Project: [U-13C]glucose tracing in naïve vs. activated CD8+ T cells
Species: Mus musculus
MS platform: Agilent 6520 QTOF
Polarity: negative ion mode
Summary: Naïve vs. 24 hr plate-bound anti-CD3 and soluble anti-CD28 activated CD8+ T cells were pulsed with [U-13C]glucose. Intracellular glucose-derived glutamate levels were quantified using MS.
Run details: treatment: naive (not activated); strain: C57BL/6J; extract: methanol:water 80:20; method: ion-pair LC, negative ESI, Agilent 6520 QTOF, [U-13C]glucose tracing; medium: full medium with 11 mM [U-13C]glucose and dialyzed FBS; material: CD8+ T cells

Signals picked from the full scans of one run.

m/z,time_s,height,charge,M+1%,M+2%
102.955,510,1.5e3,-,-,-
146.939,511,1.4e3,-,-,-
226.979,512,2.3e3,-,-,-
540.053,513,1.7e3,-,-,-
162.838,514,3.4e3,-,-,-
160.841,514,3.1e3,-,-,-
542.060,514,1.3e3,1,46,-
545.069,514,2.1e3,1,20,-
198.893,515,2.6e3,-,-,-
390.841,516,1.2e3,-,-,-
194.924,516,3.0e3,-,-,-
332.826,516,1.6e3,-,-,-
260.916,516,1.6e3,-,-,-
200.887,516,1.2e3,-,-,-
344.846,516,2.3e3,-,-,-
138.893,516,2.0e3,-,-,-
490.782,516,1.8e3,-,-,-
346.831,516,1.3e3,-,-,-
492.777,516,1.3e3,-,-,-
488.786,516,1.8e3,-,-,-
330.828,516,1.8e3,-,-,-
150.929,516,1.4e3,-,-,-
104.929,517,2.5e3,-,-,-
154.901,517,1.2e3,-,-,-
408.846,517,1.1e3,-,-,-
346.824,517,1.2e3,-,-,-
138.900,517,2.0e3,-,-,-
388.840,517,1.2e3,-,-,-
188.933,518,1.3e3,-,-,-
328.830,518,2.3e3,-,-,-
182.897,518,1.9e3,-,-,-
484.789,518,1.8e3,1,18,103
404.844,518,1.1e3,-,-,-
326.830,518,2.1e3,-,-,-
482.788,518,1.3e3,-,-,-
386.838,518,1.2e3,-,-,-
248.886,518,3.2e3,-,-,-
258.915,518,2.6e3,-,-,-
326.900,518,1.8e3,-,-,-
138.905,518,1.6e3,-,-,-
